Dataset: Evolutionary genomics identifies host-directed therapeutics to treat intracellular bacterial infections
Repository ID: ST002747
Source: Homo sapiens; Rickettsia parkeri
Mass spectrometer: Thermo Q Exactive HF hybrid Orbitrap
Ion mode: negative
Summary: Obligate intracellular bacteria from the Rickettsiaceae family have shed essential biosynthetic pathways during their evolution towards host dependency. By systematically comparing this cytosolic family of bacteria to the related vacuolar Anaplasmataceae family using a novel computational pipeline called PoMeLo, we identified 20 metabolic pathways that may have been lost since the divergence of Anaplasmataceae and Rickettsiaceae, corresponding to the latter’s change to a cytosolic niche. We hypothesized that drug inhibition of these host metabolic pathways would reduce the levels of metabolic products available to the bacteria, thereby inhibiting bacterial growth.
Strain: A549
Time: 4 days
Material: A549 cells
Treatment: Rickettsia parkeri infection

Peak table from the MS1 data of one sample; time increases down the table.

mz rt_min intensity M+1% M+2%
685.5273 4.65 2.1e5 - -
671.4668 4.66 1.3e6 - -
849.5675 4.66 6.4e5 - -
700.5295 4.66 5.5e5 - -
763.5756 4.66 2.1e5 - -
1492.0586 4.67 1.0e6 66 32
301.7858 4.67 6.6e5 - -
761.5344 4.67 5.6e5 - -
1479.0484 4.67 4.3e5 - -
359.1538 4.67 1.8e5 - -
746.5177 4.68 1.2e6 - -
688.4924 4.68 9.3e5 - -
859.9794 4.68 2.4e5 - -
1563.0477 4.68 1.0e6 93 -
653.5368 4.68 3.4e5 - -
705.5083 4.68 3.1e5 - -
1589.0643 4.69 9.3e5 104 47
751.5240 4.69 5.1e5 - -
859.0724 4.69 2.8e5 - -
639.5209 4.69 2.8e5 - -
854.2910 4.70 6.3e5 - -
256.0829 4.70 2.2e5 - -
772.5194 4.71 7.7e5 - -
730.5512 4.71 6.2e5 43 -
566.4796 4.71 5.8e5 - -
569.4543 4.71 3.3e5 - -
884.5408 4.71 2.3e5 - -
760.4932 4.71 7.6e5 - -
552.4634 4.71 4.7e5 - -
419.3199 4.71 3.5e5 - -
484.3054 4.72 6.9e5 - -
838.5617 4.73 1.7e6 64 21
783.3750 4.73 2.6e5 - -
287.9943 4.73 1.8e5 - -
660.4618 4.73 1.1e6 43 -
673.5274 4.73 4.6e5 - -
967.5534 4.73 4.6e5 63 -
744.5196 4.73 3.2e5 - -
283.2555 4.73 2.2e5 - -
802.3085 4.74 1.7e6 34 14
301.7945 4.74 9.8e5 - -
672.4701 4.74 5.4e5 - -
269.2485 4.74 3.0e5 - -
772.5367 4.75 1.1e6 - -
728.2893 4.75 5.9e5 - -
856.5341 4.75 3.2e5 - -
714.5081 4.76 7.4e5 63 -
734.4989 4.76 7.0e5 - -
742.3048 4.76 5.4e5 - -
1504.0578 4.76 5.0e5 99 52
769.3602 4.76 2.7e5 - -
494.3598 4.76 2.4e5 - -
785.3484 4.76 2.3e5 - -
1518.0748 4.76 8.9e5 78 43
766.3415 4.76 4.3e5 48 -
1565.0622 4.76 4.2e5 118 -
439.3064 4.76 2.8e5 - -
826.5694 4.77 8.5e5 - -
787.5512 4.77 6.4e5 - -
729.2892 4.77 2.2e5 - -
710.4783 4.78 8.4e5 39 -
709.2954 4.78 3.7e5 - -
488.3596 4.78 2.1e5 - -
726.3102 4.79 8.4e5 - -
1490.0437 4.79 8.0e5 96 47
768.3573 4.79 7.6e5 - -
712.2947 4.79 7.2e5 44 -
782.3730 4.79 6.6e5 - -
1591.0788 4.79 4.8e5 78 -
780.3572 4.79 3.0e5 - -
765.3572 4.79 2.5e5 - -
865.5632 4.79 2.4e5 - -
751.5325 4.79 3.7e5 - -
1522.0328 4.80 6.1e5 - -
664.2727 4.80 4.3e5 - -
508.3758 4.80 3.4e5 - -
782.4982 4.80 2.7e5 - -
292.1918 4.80 2.7e5 - -
688.4842 4.80 2.4e5 - -
784.3514 4.80 2.4e5 - -
781.3560 4.81 2.7e5 - -
885.0910 4.82 4.4e5 - -
798.3677 4.82 2.8e5 - -
658.4006 4.82 2.7e5 - -
864.5652 4.82 1.4e6 - -
301.7912 4.82 1.4e6 - -
1523.0371 4.82 4.5e5 - -
985.4762 4.82 3.8e5 - -
878.2151 4.82 3.5e5 - -
221.3884 4.83 1.7e6 17 -
221.3954 4.83 1.3e6 25 -
221.6392 4.83 9.9e5 - -
221.6461 4.83 7.2e5 - -
338.1973 4.83 3.0e5 - -
267.2330 4.83 2.2e5 - -
885.9679 4.83 1.8e5 - -
887.0354 4.84 3.6e5 - -
747.5636 4.84 3.3e5 - -
697.4818 4.84 2.6e5 - -
849.5648 4.85 6.5e5 - -
239.0593 4.85 5.1e5 - -
721.5035 4.85 8.8e5 - -
223.0278 4.85 6.0e5 - -
439.3065 4.85 3.1e5 - -
722.5362 4.85 3.1e5 - -
877.2175 4.85 2.7e5 - -
761.5808 4.86 7.6e5 - -
679.5520 4.86 2.7e5 - -
708.5189 4.86 2.7e5 - -
316.1040 4.86 2.6e5 - -
1079.2844 4.86 2.2e5 - -
883.5351 4.87 3.3e5 - -
1519.0709 4.87 2.2e5 - -
596.4723 4.88 7.1e5 41 -
813.5398 4.88 4.6e5 - -
505.3533 4.88 2.6e5 - -
1093.3039 4.88 2.3e5 - -
754.2971 4.88 4.2e5 - -
672.4160 4.88 3.8e5 - -
1536.0604 4.88 3.4e5 73 -
764.3622 4.88 3.1e5 - -
1540.0566 4.88 2.7e5 - -
1559.0520 4.88 2.5e5 76 -
1344.9971 4.88 2.5e5 - -
860.5403 4.88 2.3e5 - -
651.5213 4.89 3.5e5 - -
269.2485 4.89 2.6e5 - -
612.3946 4.89 2.4e5 - -
298.1298 4.90 5.8e5 - -
434.3087 4.90 4.4e5 - -
847.4455 4.90 3.3e5 - -
754.3400 4.90 2.9e5 - -
416.3100 4.90 2.8e5 - -
574.4149 4.90 2.4e5 - -
1509.0403 4.90 5.6e5 77 -
674.3339 4.90 5.2e5 - -
1572.0499 4.90 3.2e5 107 103
287.9943 4.90 2.3e5 - -
740.3260 4.91 3.5e5 - -
764.5322 4.91 3.3e5 - -
554.4798 4.91 2.0e5 - -
770.3364 4.92 5.2e5 - -
756.3212 4.92 3.2e5 - -
740.5240 4.92 2.9e5 - -
1567.0774 4.92 2.6e5 - -
937.5818 4.92 2.2e5 - -
645.4512 4.92 2.0e5 - -
277.2172 4.92 1.8e5 - -
816.5685 4.93 1.1e6 25 -
1522.0378 4.93 6.4e5 98 52
1548.0502 4.93 5.1e5 91 -
798.5492 4.93 4.1e5 - -
782.4969 4.93 4.0e5 - -
732.4842 4.93 2.6e5 - -
674.4840 4.93 2.3e5 - -
297.1529 4.93 2.0e5 - -
1516.0592 4.94 7.1e5 88 -
851.5685 4.94 4.6e5 - -
491.3392 4.94 1.9e5 - -
310.2025 4.94 2.0e5 - -
1082.6850 4.95 1.3e6 57 26
746.5357 4.95 4.0e5 - -
712.2950 4.95 1.9e5 - -
1068.6691 4.96 3.1e5 - -
813.5651 4.96 7.3e5 - -
493.3596 4.96 5.4e5 - -
446.3562 4.96 1.8e5 - -
854.2914 4.97 4.1e5 - -
714.5004 4.97 3.9e5 - -
759.5328 4.97 3.5e5 - -
1543.0763 4.97 3.4e5 - -
738.3104 4.97 3.0e5 - -
726.3101 4.97 2.9e5 - -
309.1730 4.97 2.2e5 - -
658.4001 4.97 2.0e5 - -
1530.0768 4.97 1.9e5 - -
797.5436 4.98 9.9e5 - -
748.5517 4.98 7.3e5 - -
744.4962 4.98 3.7e5 63 -
1550.0568 4.98 2.4e5 - -
256.0829 4.98 2.3e5 - -
1505.0628 4.98 2.2e5 - -
874.5041 4.98 2.0e5 - -
639.5209 4.98 1.9e5 - -
679.5520 4.99 3.7e5 - -
694.5046 4.99 3.5e5 - -
1575.0694 4.99 3.2e5 - -
703.5521 4.99 1.8e5 - -
808.5130 4.99 4.2e5 70 -
744.2365 4.99 3.3e5 - -
1542.0719 5.00 4.2e5 - -
508.3496 5.00 3.6e5 - -
772.5499 5.00 2.9e5 - -
680.4874 5.00 2.7e5 - -
858.3721 5.00 1.9e5 - -
853.5849 5.00 1.8e5 - -
329.2484 5.00 1.8e5 - -
897.5874 5.01 2.1e5 - -
1479.1091 5.02 2.5e5 - -
758.5356 5.02 2.1e5 - -
